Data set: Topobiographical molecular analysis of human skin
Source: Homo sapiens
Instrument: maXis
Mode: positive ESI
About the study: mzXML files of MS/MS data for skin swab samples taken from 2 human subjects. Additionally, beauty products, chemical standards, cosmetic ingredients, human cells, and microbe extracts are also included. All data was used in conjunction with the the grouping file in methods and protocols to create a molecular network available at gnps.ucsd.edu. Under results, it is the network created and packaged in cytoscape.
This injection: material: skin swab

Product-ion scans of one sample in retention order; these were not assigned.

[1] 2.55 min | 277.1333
ProductMz	I
103.054	11
120.080	47
121.085	10
129.068	9
166.087	100
186.092	10
231.111	44
232.116	13
233.081	9
239.103	9

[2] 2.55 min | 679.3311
ProductMz	I
111.094	8
258.320	8
351.140	100
352.142	28
511.292	8
554.222	9
612.725	8
624.474	11
631.309	8
659.849	8

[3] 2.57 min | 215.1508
ProductMz	I
109.101	11
110.106	6
119.085	15
137.094	28
154.123	100
155.127	10
172.133	58
173.136	8
197.128	7
198.129	6

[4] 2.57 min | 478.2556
ProductMz	I
107.049	48
115.040	100
133.049	43
149.059	71
149.100	62
150.078	66
158.116	68
174.066	43
186.111	40
296.104	38

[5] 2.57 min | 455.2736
ProductMz	I
118.067	5
125.057	5
151.093	5
155.071	8
204.988	5
227.103	10
267.164	5
355.198	5
453.209	100
453.524	7

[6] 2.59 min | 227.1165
ProductMz	I
107.086	33
112.085	33
154.049	34
161.065	37
169.080	39
186.955	41
193.163	34
209.145	47
225.110	100
225.156	34

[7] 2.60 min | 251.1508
ProductMz	I
96.091	7
110.069	7
127.084	8
151.095	7
167.102	13
177.087	7
191.105	100
192.108	12
235.092	7
249.102	7

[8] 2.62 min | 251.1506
ProductMz	I
91.057	10
148.114	10
157.086	30
158.091	13
161.118	14
191.103	100
192.107	21
197.067	10
221.120	12
231.122	26

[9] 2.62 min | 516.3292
ProductMz	I
99.043	10
133.085	17
173.080	8
177.113	11
217.107	25
261.136	16
349.185	10
499.274	100
500.279	26
501.281	16

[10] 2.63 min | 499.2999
ProductMz	I
133.086	100
177.113	60
200.098	32
221.141	47
257.133	32
261.134	97
273.110	35
305.163	51
393.217	34
411.221	40

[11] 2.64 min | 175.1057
ProductMz	I
111.079	31
129.090	17
131.039	8
132.005	12
139.074	29
150.041	8
152.071	7
155.001	10
157.085	100
158.089	10

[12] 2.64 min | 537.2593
ProductMz	I
137.058	100
181.035	47
181.053	65
194.084	58
239.097	47
271.096	49
365.133	47
372.160	62
525.815	49
535.219	53
